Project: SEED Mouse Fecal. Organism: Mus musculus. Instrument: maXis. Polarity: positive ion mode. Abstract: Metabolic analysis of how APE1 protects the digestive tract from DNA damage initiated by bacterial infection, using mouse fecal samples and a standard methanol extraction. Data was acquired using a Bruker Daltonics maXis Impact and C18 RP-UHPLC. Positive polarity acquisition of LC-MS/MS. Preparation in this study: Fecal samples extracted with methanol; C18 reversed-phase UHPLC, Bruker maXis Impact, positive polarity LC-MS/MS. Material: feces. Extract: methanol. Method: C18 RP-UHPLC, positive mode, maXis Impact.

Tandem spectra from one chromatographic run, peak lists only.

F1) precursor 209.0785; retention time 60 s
110.0708:9 116.0479:5 128.0490:6 134.0608:8 144.0441:59 145.0467:7 148.0405:13 149.0426:6 162.0550:100 163.0567:15

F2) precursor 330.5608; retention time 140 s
144.0444:6 162.0549:100 163.0576:9 202.0182:16 220.0282:7 238.0383:9 246.0071:20 256.0497:6 264.0182:21 282.0293:20

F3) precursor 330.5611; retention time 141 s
144.0441:7 162.0549:100 163.0585:11 190.0504:5 202.0173:15 220.0284:7 238.0393:7 246.0072:21 264.0182:23 282.0282:22

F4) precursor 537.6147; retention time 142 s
162.0550:100 163.0580:11 190.0497:31 208.0605:37 246.0082:24 264.0179:25 282.0289:34 453.0611:61 454.0646:16 471.0715:14

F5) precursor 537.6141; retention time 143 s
162.0547:100 163.0585:9 190.0501:28 208.0607:40 246.0078:22 264.0186:26 282.0280:31 453.0602:61 454.0639:15 471.0727:12

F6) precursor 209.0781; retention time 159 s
91.0537:4 116.0499:21 134.0601:18 135.0663:6 144.0439:58 148.0371:7 153.0525:5 162.0549:100 163.0571:21 189.1296:4

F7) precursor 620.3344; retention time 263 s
250.1077:15 393.9719:23 413.9780:12 415.9740:15 455.9885:17 475.9952:21 477.9898:39 540.0078:100 541.0103:13 558.0189:35

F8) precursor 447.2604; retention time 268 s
110.0719:7 145.1012:7 156.0775:6 253.1972:7 351.1883:7 375.2364:100 376.2411:22 395.2929:6 445.2578:13 447.2589:76

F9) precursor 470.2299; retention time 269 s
110.0694:5 153.0553:4 156.0762:6 180.1026:5 209.0813:8 267.1203:8 345.1461:100 346.1496:23 347.1567:6 468.3048:13

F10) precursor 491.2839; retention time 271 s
119.0844:3 123.0414:3 147.1169:3 149.0970:4 255.1719:5 351.1851:4 419.2630:76 420.2648:20 489.3167:3 491.2842:100

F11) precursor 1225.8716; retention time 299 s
337.2535:6 353.2483:4 355.2640:51 356.2674:13 373.2745:100 374.2780:26 389.2696:4 391.2850:16 392.2886:4 817.5831:4

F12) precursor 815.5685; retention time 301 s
335.2376:19 353.2485:100 354.2508:29 355.2637:38 371.2594:51 372.2628:13 373.2739:27 389.2694:56 390.2732:15 407.2805:29

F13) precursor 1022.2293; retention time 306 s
159.1171:3 337.2531:9 355.2640:71 356.2673:18 373.2745:100 374.2777:26 375.2809:4 391.2846:66 392.2885:17 817.5839:5

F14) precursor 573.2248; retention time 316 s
123.0415:12 165.0192:14 315.1680:9 328.0800:21 329.0898:55 330.0958:32 448.1402:14 449.1473:100 450.1521:56 573.2239:21

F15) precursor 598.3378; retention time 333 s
146.0597:10 162.0549:100 163.0583:11 190.0500:43 191.0535:5 208.0602:60 209.0636:7 355.2643:6

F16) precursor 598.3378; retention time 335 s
146.0594:14 162.0548:100 163.0577:11 174.0554:9 188.0711:11 190.0497:43 192.0656:8 208.0605:54 337.2505:9 371.2580:10

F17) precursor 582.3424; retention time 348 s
128.0492:4 146.0601:100 147.0627:9 162.0551:6 174.0549:51 175.0578:7 192.0654:61 193.0686:8 208.0607:3 355.2626:6

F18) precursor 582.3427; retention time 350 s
146.0597:100 147.0647:11 162.0547:21 174.0545:50 190.0497:6 192.0651:43 193.0692:6 208.0603:10 209.0768:4 355.2629:8

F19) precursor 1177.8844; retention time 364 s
339.2682:9 357.2790:100 358.2820:39 359.2849:5 375.2890:26 376.2924:7 767.5812:4 785.5915:20 786.5949:11

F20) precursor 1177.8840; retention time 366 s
339.2665:6 357.2791:100 358.2822:22 359.2817:3 375.2904:13 376.2934:3 669.4970:4 685.4581:4 785.5922:8

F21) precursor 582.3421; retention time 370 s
128.0489:3 146.0597:100 147.0628:10 174.0547:66 175.0575:8 192.0651:81 193.0679:10 245.1529:5 355.2626:62 356.2659:17

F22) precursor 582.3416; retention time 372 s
128.0495:4 146.0597:100 147.0628:11 174.0548:64 175.0578:8 192.0650:75 193.0685:10 245.1537:5 355.2628:67 356.2665:20

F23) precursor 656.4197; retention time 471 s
117.0904:4 123.0403:3 137.0574:3 175.1314:4 181.0813:3 209.0766:4 237.1094:3 361.1804:4 627.4079:5 656.4177:100

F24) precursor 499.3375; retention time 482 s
123.0407:100 181.0825:42 195.0982:26 197.0774:48 209.0783:54 223.0925:35 237.1085:51 295.1503:30 497.2718:26 499.3362:52

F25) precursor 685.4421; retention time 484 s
117.0905:4 123.0408:5 137.0575:3 186.1229:2 197.0768:2 237.1090:2 251.1231:3 341.1588:2 656.4504:3 685.4384:100

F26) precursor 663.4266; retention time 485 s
117.0900:2 123.0419:3 137.0568:3 175.1296:2 181.0839:2 197.0764:2 211.0918:2 329.1550:2 634.4233:3 663.4250:100

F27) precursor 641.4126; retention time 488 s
117.0890:4 123.0414:9 137.0566:3 175.1321:3 209.0784:3 237.1079:3 337.1589:2 612.4055:3 612.9081:4 641.4113:100

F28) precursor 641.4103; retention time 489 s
123.0414:6 137.0572:4 181.0821:3 195.0970:3 197.0756:3 341.1553:3 389.2148:3 612.4134:6 612.9102:4 641.4123:100

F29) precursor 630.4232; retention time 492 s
123.0408:100 123.0791:29 137.0572:42 181.0817:47 193.0836:27 209.0786:29 237.1087:32 255.1166:47 267.1164:25 329.1569:52

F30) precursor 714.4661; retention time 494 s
117.0905:4 123.0418:2 137.0562:2 175.1315:3 181.0822:2 195.1001:2 197.0770:3 209.0760:2 329.1559:2 714.4584:100

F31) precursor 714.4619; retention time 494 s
117.0893:3 123.0407:3 123.0788:2 157.1208:2 175.1320:3 181.0797:2 195.0977:3 197.0756:3 685.4605:3 714.4588:100

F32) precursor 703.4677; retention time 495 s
117.0908:73 123.0406:100 137.0549:66 157.1208:47 175.1320:56 181.0845:56 255.1193:71 419.2195:53 477.2676:57 651.3825:47

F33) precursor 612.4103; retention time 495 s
123.0421:7 181.0825:6 193.0826:3 197.0750:4 209.0766:3 223.0951:3 237.1089:3 323.1471:3 329.1550:3 612.4095:100

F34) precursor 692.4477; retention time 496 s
117.0906:4 123.0427:2 137.0572:2 175.1327:2 197.0788:2 255.1160:2 375.1946:2 663.4430:2 663.9421:3 692.4464:100

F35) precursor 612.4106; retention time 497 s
123.0408:20 137.0556:7 181.0839:8 193.0800:10 209.0766:7 223.0924:8 237.1105:7 255.1190:7 329.1533:9 612.4081:100

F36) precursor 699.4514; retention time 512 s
123.0404:5 137.0556:3 175.1310:4 197.0750:3 209.0777:3 329.1538:3 447.2549:3 670.4546:3 670.9499:3 699.4512:100

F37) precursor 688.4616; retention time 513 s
123.0400:82 137.0562:66 181.0831:52 209.0757:62 255.1173:48 355.2607:66 385.1807:59 684.7697:100 685.1080:75 685.4429:83

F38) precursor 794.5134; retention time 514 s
117.0895:4 123.0399:3 137.0558:3 175.1310:5 753.4582:2 791.4997:7 791.8361:6 792.1729:4 792.5038:3 794.5112:100

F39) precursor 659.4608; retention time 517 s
117.0899:52 123.0412:34 175.1324:65 233.1741:33 313.1993:36 389.2509:100 447.2925:74 505.3305:79 563.3739:52 621.4128:64

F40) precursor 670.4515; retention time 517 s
123.0427:2 175.1322:2 181.0832:2 295.1490:2 389.2508:2 447.2888:3 505.3302:2 563.3734:2 621.4144:2 670.4516:100

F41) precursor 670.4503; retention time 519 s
117.0907:2 123.0408:2 137.0564:2 195.0984:1 209.0774:2 389.2478:3 447.2907:3 505.3329:2 563.3768:1 670.4510:100

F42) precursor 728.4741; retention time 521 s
117.0904:2 123.0411:3 137.0568:2 157.1204:2 175.1302:2 209.0768:2 389.2450:2 699.4668:3 699.9762:2 728.4728:100

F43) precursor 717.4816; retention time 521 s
117.0528:68 117.0890:100 123.0398:70 175.1302:92 255.1184:67 389.2197:59 447.2574:99 505.2950:68 563.3342:63 679.4130:61

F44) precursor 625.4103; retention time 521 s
393.9668:3 477.9863:5 540.0013:13 558.0117:4 622.0229:100 623.0259:25

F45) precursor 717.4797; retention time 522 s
99.0790:39 117.0521:51 117.0899:100 123.0400:71 175.1307:53 389.2113:46 447.2475:60 505.2927:58 621.3708:39 679.4188:50

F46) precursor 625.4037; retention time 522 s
477.9834:5 540.0004:12 558.0116:4 622.0217:100 623.0250:25 625.3986:9

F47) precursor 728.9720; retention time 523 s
117.0893:6 123.0392:4 137.0555:5 175.1307:4 181.0803:4 209.0739:4 255.1155:3 389.2445:3 699.4724:4 728.9728:100

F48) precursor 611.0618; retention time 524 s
117.0890:8 123.0409:13 181.0811:9 195.0963:8 197.0773:6 237.1059:5 295.1473:5 389.2476:7 609.3054:5 611.0587:100

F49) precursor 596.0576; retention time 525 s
117.0890:12 123.0395:9 181.0812:8 193.0817:6 197.0774:8 255.1135:6 293.1321:6 389.2458:8 447.2857:6 596.0494:100

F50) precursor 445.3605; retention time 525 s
123.0401:15 123.0773:6 181.0781:5 183.0618:6 197.0769:8 209.0744:5 237.1070:6 255.1149:13 443.3401:8 445.3603:100

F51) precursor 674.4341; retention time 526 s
87.0416:4 89.0591:5 123.0416:7 133.0844:4 197.0757:7 209.0757:6 255.1155:5 670.9512:8 671.4612:6 674.4296:100

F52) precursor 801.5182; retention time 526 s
115.0734:2 117.0893:5 123.0394:3 137.0561:2 175.1310:3 181.0830:2 233.1704:2 389.2488:2 447.2888:2 801.5159:100

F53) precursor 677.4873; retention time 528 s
87.0428:9 108.0857:7 117.0898:17 157.1200:7 175.1301:14 674.0975:79 674.4318:100 674.7650:63 675.0989:28 675.4326:11

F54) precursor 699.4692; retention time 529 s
117.0891:2 123.0404:1 157.1018:1 175.1303:2 389.2469:3 447.2891:3 505.3314:2 563.3688:2 679.4522:1 699.4683:100

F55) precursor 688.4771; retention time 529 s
117.0895:99 175.1300:71 313.1920:39 331.2058:43 389.2486:96 447.2884:100 505.3300:78 563.3727:79 621.4115:56 679.4556:46

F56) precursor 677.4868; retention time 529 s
108.0835:8 115.0742:8 117.0897:17 157.1200:10 175.1301:12 674.0961:64 674.4315:100 674.7667:59 675.1012:35 675.4342:16

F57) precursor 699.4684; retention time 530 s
117.0895:2 123.0403:2 175.1315:1 197.0757:2 329.1547:1 389.2458:2 447.2879:3 505.3272:2 563.3702:2 699.4684:100

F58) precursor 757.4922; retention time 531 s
117.0893:2 123.0393:2 175.1306:2 181.0827:2 209.0776:2 255.1187:1 389.2483:1 728.4859:2 737.4716:2 757.4902:100

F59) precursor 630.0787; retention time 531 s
117.0893:9 123.0393:7 133.0844:5 137.0555:7 175.1300:7 181.0809:8 237.1069:5 329.1517:6 553.3097:5 630.0712:100

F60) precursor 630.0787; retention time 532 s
117.0900:9 123.0403:8 181.0817:6 195.0972:6 197.0744:5 329.1515:5 447.2905:5 505.3301:5 628.3892:6 630.0711:100

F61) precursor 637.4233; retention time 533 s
115.0739:90 117.0888:81 123.0403:100 133.0853:75 137.0574:72 175.1308:88 209.0751:77 329.1528:68 563.3680:72 634.7328:67

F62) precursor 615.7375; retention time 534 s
117.0902:9 123.0397:9 137.0563:6 175.1306:5 181.0808:4 209.0771:4 329.1523:7 389.2439:6 447.2825:5 615.7308:100

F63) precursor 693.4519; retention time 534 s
89.0583:4 117.0891:8 123.0405:6 133.0847:4 175.1309:4 177.1100:4 209.0771:3 329.1553:5 634.4165:3 693.4431:100

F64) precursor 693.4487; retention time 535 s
115.0740:4 117.0898:5 123.0399:5 133.0857:4 175.1312:4 177.1113:5 197.0766:3 255.1152:3 329.1533:3 693.4423:100

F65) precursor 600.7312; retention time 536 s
115.0743:52 117.0892:69 123.0397:100 175.1313:74 181.0790:69 209.0775:58 237.1056:53 313.1585:58 329.1538:89 389.2440:66

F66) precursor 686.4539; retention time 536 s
117.0898:37 123.0411:53 137.0557:39 175.1308:33 193.0837:33 197.0771:38 329.1564:38 683.4225:100 683.7629:55 684.1011:48

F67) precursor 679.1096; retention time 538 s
99.0788:4 115.0742:4 117.0892:5 123.0404:5 133.0843:6 175.1309:4 197.0765:4 255.1189:3 676.1714:3 679.1025:100

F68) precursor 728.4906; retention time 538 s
117.0890:2 123.0404:1 175.1323:2 389.2468:2 447.2877:3 505.3293:2 563.3704:2 621.4138:2 679.4489:2 728.4891:100

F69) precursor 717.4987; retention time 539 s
117.0892:65 175.1304:49 233.1712:35 331.2064:36 389.2458:82 447.2878:100 505.3289:74 563.3685:56 621.4112:52 679.4517:50

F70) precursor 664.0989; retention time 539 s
117.0900:6 123.0403:6 133.0841:7 175.1301:6 197.0748:3 255.1170:5 477.2961:3 609.7372:3 661.4939:4 664.0932:100

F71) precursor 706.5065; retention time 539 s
87.0434:24 108.0844:31 115.0734:23 117.0899:54 157.1198:24 175.1309:38 702.7746:30 703.1108:91 703.4451:100 703.7771:39

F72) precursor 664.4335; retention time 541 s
99.0794:3 115.0741:3 117.0908:4 123.0400:5 175.1300:4 197.0756:3 389.2489:3 447.2882:4 505.3337:3 664.4276:100

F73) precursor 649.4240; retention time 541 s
87.0433:4 117.0886:5 133.0843:4 175.1310:6 197.0763:5 255.1152:4 329.1553:4 437.2295:4 447.2844:5 649.4188:100

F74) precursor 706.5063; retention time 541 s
108.0850:21 115.0734:26 117.0890:45 123.0398:24 157.1206:30 175.1304:37 702.7779:40 703.1102:97 703.4451:100 703.7829:53

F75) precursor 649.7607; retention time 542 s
99.0789:3 117.0898:7 123.0388:4 137.0556:3 175.1303:4 329.1536:5 389.2445:3 447.2890:4 505.3330:3 649.7529:100

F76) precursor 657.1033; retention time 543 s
99.0804:53 117.0900:96 123.0406:55 175.1307:86 389.2462:98 447.2897:100 505.3267:70 563.3680:58 654.1587:72 654.4128:97

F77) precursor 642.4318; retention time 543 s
117.0898:100 123.0404:85 175.1306:77 389.2442:98 393.2064:66 440.2663:64 447.2878:73 505.3264:76 563.3700:79 639.3989:76

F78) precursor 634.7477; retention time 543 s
99.0795:4 117.0891:6 175.1292:4 255.1181:4 329.1516:4 447.2816:5 631.8915:6 632.1448:9 632.4025:7 634.7411:100

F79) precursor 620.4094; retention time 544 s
331.9499:10 393.9647:19 413.9716:12 415.9650:11 455.9797:17 475.9863:20 477.9820:36 539.9990:100 541.0012:9 558.0099:27

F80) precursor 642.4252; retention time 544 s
115.0735:47 117.0890:92 123.0394:100 133.0851:52 209.0728:50 389.2449:71 393.2012:66 447.2872:58 639.3965:63 639.7322:48

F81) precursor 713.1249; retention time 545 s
89.0592:2 115.0726:2 117.0887:3 123.0386:2 133.0840:3 157.1193:2 175.1290:2 177.1089:2 711.4333:2 713.1203:100

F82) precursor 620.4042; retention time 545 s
393.9646:16 413.9680:10 415.9656:11 455.9803:13 475.9862:14 477.9805:29 539.9969:81 541.0006:10 558.0088:22 620.3983:100

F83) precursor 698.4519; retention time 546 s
99.0786:2 115.0744:2 117.0892:4 123.0395:3 133.0833:2 175.1300:2 177.1099:2 181.0807:2 209.0738:2 698.4456:100

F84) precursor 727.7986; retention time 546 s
99.0793:3 117.0885:5 123.0396:5 137.0537:3 175.1292:4 181.0783:3 255.1149:3 295.1471:3 447.2831:3 727.7956:100

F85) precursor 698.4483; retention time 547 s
87.0423:2 89.0575:2 115.0736:2 117.0889:3 123.0397:2 133.0825:4 137.0549:1 157.1193:1 175.1293:2 698.4448:100

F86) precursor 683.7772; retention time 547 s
99.0788:3 115.0730:2 117.0881:5 123.0384:4 133.0839:3 175.1292:2 177.1088:2 237.1049:2 681.4218:2 683.7687:100

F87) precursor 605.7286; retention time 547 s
117.0885:5 133.0831:3 175.1294:3 197.0746:3 255.1140:3 389.2410:5 447.2833:4 479.2713:3 603.4822:3 605.7207:100

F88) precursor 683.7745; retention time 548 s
87.0428:2 99.0792:2 117.0891:4 123.0389:3 133.0837:3 137.0552:2 175.1284:3 177.1104:3 181.0803:2 683.7701:100

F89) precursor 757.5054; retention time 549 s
117.0882:2 175.1294:2 233.1701:1 389.2417:2 447.2827:3 505.3251:2 563.3655:2 621.4048:1 679.4463:1 757.5034:100

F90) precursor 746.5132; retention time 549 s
117.0884:96 175.1291:65 233.1702:46 389.2435:88 447.2842:100 505.3242:90 563.3659:65 621.4048:62 679.4476:41 737.4844:38

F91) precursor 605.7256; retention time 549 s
117.0885:6 123.0396:9 197.0755:5 211.0921:4 255.1169:4 329.1506:4 447.2852:5 505.3214:5 603.4561:6 605.7217:100

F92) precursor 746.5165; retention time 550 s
117.0891:90 175.1297:68 233.1707:36 389.2474:76 447.2876:100 505.3294:71 563.3688:59 621.4105:49 679.4504:51 737.4916:38

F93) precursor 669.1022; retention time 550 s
87.0430:2 115.0743:3 117.0891:4 123.0396:3 133.0844:3 175.1298:3 233.1697:2 447.2816:2 667.4073:2 669.0978:100

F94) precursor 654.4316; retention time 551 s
89.0585:2 99.0785:3 115.0732:2 117.0895:3 133.0840:4 175.1311:2 177.1098:3 181.0812:2 447.2863:2 654.4227:100

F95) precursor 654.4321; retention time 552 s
87.0436:3 89.0594:3 117.0901:3 123.0406:2 133.0840:2 157.1195:3 175.1308:4 393.2068:3 451.2481:2 654.4268:100

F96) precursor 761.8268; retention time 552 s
87.0430:2 89.0591:2 117.0892:4 123.0398:2 133.0845:2 758.0156:32 758.5155:51 759.0154:22 759.5161:7 761.8260:100

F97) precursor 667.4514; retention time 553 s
117.0899:60 175.1313:38 389.2473:36 447.2885:44 505.3282:33 553.3148:32 563.3702:32 663.7606:58 664.0911:100 664.4219:55

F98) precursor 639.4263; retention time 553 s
115.0758:4 117.0904:5 123.0408:3 133.0861:4 157.1219:3 175.1318:5 447.2912:3 635.9087:3 636.1595:3 639.4193:100

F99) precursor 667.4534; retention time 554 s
117.0902:24 123.0405:16 389.2480:22 447.2936:25 505.3306:15 563.3746:19 663.7604:57 664.0977:100 664.4299:76 664.7685:19

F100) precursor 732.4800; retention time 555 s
87.0431:1 99.0797:1 117.0904:2 123.0416:2 133.0866:2 157.1219:1 175.1319:2 197.0782:1 233.1718:1 732.4790:100
